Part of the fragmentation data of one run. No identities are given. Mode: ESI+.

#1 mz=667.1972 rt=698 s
tall (25-100%): 667.197
medium (5-25%): 446.292
short (0-5%): 117.096, 374.228, 417.262, 468.303, 497.326, 562.369, 663.944, 664.446

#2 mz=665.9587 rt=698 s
tall (25-100%): 117.096, 226.956, 439.279, 447.291, 453.297, 490.315, 497.321, 663.439, 663.696, 663.948

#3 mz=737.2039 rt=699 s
tall (25-100%): 117.096, 409.270, 431.282, 438.289, 447.296, 460.302, 467.312, 489.323, 496.332, 679.460

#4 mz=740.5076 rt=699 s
tall (25-100%): 740.508
short (0-5%): 409.269, 431.282, 438.289, 447.294, 460.303, 467.309, 489.322, 496.331, 737.500

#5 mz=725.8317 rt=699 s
tall (25-100%): 725.832
medium (5-25%): 389.253, 409.268, 438.290, 447.294, 467.311, 496.330, 505.335, 525.350, 679.460

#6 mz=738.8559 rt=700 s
tall (25-100%): 409.269, 431.280, 433.278, 438.290, 447.292, 460.303, 467.309, 489.323, 496.332, 518.342

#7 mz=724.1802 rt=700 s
tall (25-100%): 389.252, 409.269, 438.288, 447.294, 467.310, 496.333, 505.335, 525.352, 621.417, 679.458

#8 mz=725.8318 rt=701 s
tall (25-100%): 725.832
medium (5-25%): 380.247, 409.268, 438.289, 447.294, 467.311, 496.329, 505.336, 621.417, 679.458

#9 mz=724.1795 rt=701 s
tall (25-100%): 389.253, 409.269, 438.289, 447.292, 467.309, 496.332, 505.335, 563.378, 621.417, 679.458

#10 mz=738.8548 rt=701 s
tall (25-100%): 117.096, 402.262, 409.269, 431.280, 438.289, 460.302, 467.310, 489.324, 496.330, 723.487

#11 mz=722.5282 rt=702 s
tall (25-100%): 117.096, 409.268, 438.289, 447.293, 467.310, 496.331, 505.335, 525.351, 621.418, 679.459

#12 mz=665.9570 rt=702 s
tall (25-100%): 117.096, 175.137, 226.954, 233.179, 446.281, 467.309, 554.369, 576.395, 583.395, 663.439

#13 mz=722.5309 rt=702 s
tall (25-100%): 389.253, 409.270, 438.291, 447.296, 467.311, 496.334, 505.337, 525.353, 563.377, 679.461

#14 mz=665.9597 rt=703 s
tall (25-100%): 157.128, 226.955, 431.281, 438.289, 447.293, 467.314, 482.320, 496.329, 497.328, 663.442

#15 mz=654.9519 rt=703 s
tall (25-100%): 117.097, 226.957, 366.235, 417.264, 446.291, 460.306, 482.315, 496.331, 511.333, 652.945

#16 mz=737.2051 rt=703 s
tall (25-100%): 409.272, 431.283, 438.290, 447.294, 460.304, 467.314, 489.324, 496.332, 518.347, 547.368

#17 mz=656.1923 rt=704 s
tall (25-100%): 656.194
short (0-5%): 117.095, 133.092, 424.278, 453.299, 467.316, 476.298, 504.331, 518.348, 584.385

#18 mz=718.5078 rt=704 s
tall (25-100%): 117.097, 409.272, 438.293, 447.296, 467.313, 496.334, 505.338, 563.380, 621.421, 679.463

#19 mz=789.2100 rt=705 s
tall (25-100%): 789.211
medium (5-25%): 475.308, 740.513
short (0-5%): 117.097, 175.138, 405.248, 438.291, 447.297, 504.332, 533.352

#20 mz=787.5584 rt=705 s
tall (25-100%): 99.086, 117.096, 157.127, 446.286, 447.297, 467.312, 475.308, 679.462, 737.506, 740.511

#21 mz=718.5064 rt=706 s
tall (25-100%): 117.096, 389.254, 409.271, 438.292, 447.294, 467.312, 496.332, 505.336, 563.377, 679.462

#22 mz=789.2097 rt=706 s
tall (25-100%): 789.209
short (0-5%): 409.272, 417.269, 446.292, 467.312, 475.310, 504.329, 679.461, 725.833, 740.511

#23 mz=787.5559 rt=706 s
tall (25-100%): 117.096, 175.137, 446.287, 447.294, 467.310, 475.309, 504.330, 679.461, 737.504, 740.510

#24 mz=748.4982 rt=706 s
tall (25-100%): 725.499, 725.834, 726.169, 726.505
medium (5-25%): 726.838, 744.843, 745.178, 745.517
short (0-5%): 727.168

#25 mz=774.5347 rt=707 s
tall (25-100%): 774.533
medium (5-25%): 725.500, 725.834, 726.167
short (0-5%): 424.270, 438.292, 453.298, 467.311, 482.315, 726.499

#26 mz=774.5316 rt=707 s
tall (25-100%): 774.530
medium (5-25%): 725.498, 725.831, 726.166
short (0-5%): 117.097, 424.275, 438.290, 453.292, 482.316, 496.332

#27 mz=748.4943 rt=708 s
tall (25-100%): 725.499, 725.833, 726.166, 726.502
medium (5-25%): 726.837, 727.167, 744.840, 745.178, 745.511, 745.844

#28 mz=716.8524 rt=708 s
tall (25-100%): 117.096, 409.270, 438.289, 447.294, 467.311, 496.332, 714.476, 714.724, 714.975, 715.229

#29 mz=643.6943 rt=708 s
tall (25-100%): 417.264, 431.279, 467.312, 482.313, 483.310, 496.333, 540.362, 640.412, 640.914, 641.429

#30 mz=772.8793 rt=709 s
tall (25-100%): 99.086, 117.096, 453.297, 467.312, 482.317, 511.337, 725.500, 725.836, 726.167, 726.501

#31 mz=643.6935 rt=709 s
tall (25-100%): 409.267, 438.295, 467.309, 467.814, 496.331, 496.833, 548.361, 640.414, 640.906, 641.426

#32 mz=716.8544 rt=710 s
tall (25-100%): 117.096, 389.253, 409.270, 438.289, 447.295, 467.313, 714.478, 714.730, 714.980, 715.229

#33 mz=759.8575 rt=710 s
tall (25-100%): 759.857
medium (5-25%): 438.289, 447.296, 467.309, 489.327, 737.505, 740.171, 740.511, 740.842, 741.176

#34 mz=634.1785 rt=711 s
tall (25-100%): 634.178
medium (5-25%): 226.955
short (0-5%): 90.982, 158.968, 447.294, 467.309, 496.331, 504.331, 631.408, 632.413

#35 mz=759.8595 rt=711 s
tall (25-100%): 759.857
medium (5-25%): 467.315, 740.177, 740.509, 740.840
short (0-5%): 117.096, 409.270, 505.336, 518.348, 741.181

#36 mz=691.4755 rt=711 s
tall (25-100%): 175.136, 226.955, 446.288, 688.959, 689.213, 689.458, 689.714, 691.465
medium (5-25%): 117.097, 468.305

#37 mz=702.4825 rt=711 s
tall (25-100%): 99.087, 175.138, 226.954, 482.320, 570.374, 621.414, 681.960, 699.473, 699.973, 700.467

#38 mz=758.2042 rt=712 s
tall (25-100%): 117.096, 157.129, 402.262, 431.282, 460.304, 489.323, 737.505, 740.513, 754.853, 755.187

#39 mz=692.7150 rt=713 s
tall (25-100%): 692.714
medium (5-25%): 117.097, 226.956, 417.267, 591.395, 689.219, 689.465
short (0-5%): 410.260, 555.365, 562.376

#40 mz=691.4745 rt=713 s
tall (25-100%): 117.097, 133.090, 226.957, 446.293, 497.321, 562.875, 688.962, 689.217, 689.462, 691.468

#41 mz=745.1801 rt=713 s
tall (25-100%): 725.499, 725.835, 726.169, 745.181
medium (5-25%): 409.270, 438.292, 467.312, 496.335, 726.503, 726.837

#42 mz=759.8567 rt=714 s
tall (25-100%): 759.857
short (0-5%): 117.095, 402.263, 409.272, 431.280, 438.289, 460.303, 467.310, 489.325, 737.507

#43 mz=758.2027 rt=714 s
tall (25-100%): 117.096, 175.138, 431.284, 438.292, 460.303, 489.323, 496.333, 505.334, 518.346, 737.498

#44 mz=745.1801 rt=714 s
tall (25-100%): 725.499, 725.832, 745.180
medium (5-25%): 409.270, 438.291, 467.313, 525.353, 726.167, 726.500, 737.502

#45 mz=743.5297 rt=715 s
tall (25-100%): 725.499, 725.834, 726.167, 740.175, 740.508, 740.846, 741.179
medium (5-25%): 438.291, 447.296, 496.332

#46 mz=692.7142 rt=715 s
tall (25-100%): 692.713
medium (5-25%): 117.096, 504.334, 689.449
short (0-5%): 175.136, 388.249, 468.303, 482.316, 511.339, 548.359

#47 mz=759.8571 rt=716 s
tall (25-100%): 759.856
short (0-5%): 402.260, 409.269, 431.283, 438.291, 460.303, 467.309, 489.323, 518.347, 547.366

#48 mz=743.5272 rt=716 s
tall (25-100%): 438.288, 496.333, 725.497, 725.835, 726.169, 737.502, 740.175, 740.507, 740.843
medium (5-25%): 467.310

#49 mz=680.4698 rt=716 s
tall (25-100%): 446.286, 504.329, 519.332, 591.391, 677.410, 677.949, 678.203, 678.447, 678.701, 680.463

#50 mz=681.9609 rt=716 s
tall (25-100%): 681.957
medium (5-25%): 117.096, 409.270, 438.288, 439.283, 446.285, 562.376, 563.371, 678.431, 679.460

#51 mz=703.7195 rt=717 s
tall (25-100%): 226.955, 703.722
medium (5-25%): 117.096, 175.138, 447.297, 518.348, 554.375, 629.399, 684.965, 702.146

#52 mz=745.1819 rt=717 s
tall (25-100%): 745.183
medium (5-25%): 409.269, 438.291, 447.294, 467.312, 496.332, 525.353, 725.499, 725.835, 737.505

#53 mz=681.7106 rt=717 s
tall (25-100%): 681.709
short (0-5%): 409.268, 475.810, 504.326, 511.339, 533.354, 555.366, 612.411, 678.450, 679.462

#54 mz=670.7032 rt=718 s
tall (25-100%): 670.704
medium (5-25%): 475.311, 519.340, 667.195, 667.447, 667.705
short (0-5%): 175.136, 410.260, 417.275, 482.317

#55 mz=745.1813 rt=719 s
tall (25-100%): 745.182
medium (5-25%): 389.253, 409.270, 438.291, 447.294, 467.313, 496.331, 525.352, 679.462, 737.502

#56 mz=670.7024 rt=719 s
tall (25-100%): 670.703
medium (5-25%): 667.447, 667.702
short (0-5%): 446.290, 475.305, 526.346, 548.366, 577.373, 598.403, 667.197

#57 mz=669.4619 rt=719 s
tall (25-100%): 226.954, 475.307, 666.947, 667.196, 667.445, 667.952
medium (5-25%): 381.240, 526.343, 562.368, 667.701

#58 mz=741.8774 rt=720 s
tall (25-100%): 380.248, 409.269, 438.290, 447.295, 467.310, 496.332, 525.352, 621.419, 679.459, 737.504

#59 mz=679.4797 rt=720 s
tall (25-100%): 117.096, 133.090, 432.276, 467.308, 504.326, 525.344, 540.357, 563.378, 677.417, 677.954

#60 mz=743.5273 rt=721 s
tall (25-100%): 409.268, 438.289, 447.294, 467.309, 496.330, 505.336, 525.351, 563.376, 679.459, 737.500

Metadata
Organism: Mus musculus
Mass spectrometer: impact
Study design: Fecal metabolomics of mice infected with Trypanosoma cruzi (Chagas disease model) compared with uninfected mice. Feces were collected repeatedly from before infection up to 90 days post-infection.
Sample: health: Chagas disease (infected); latitude and longitude as deposited: 32.84 N, 117.26 W; time: day 28 post-infection; infection phase: post; extract: 50% methanol; material: feces; method: LC-MS C18 positive ESI, maXis Impact; treatment: Trypanosoma cruzi infection (CL+Luc)
MassIVE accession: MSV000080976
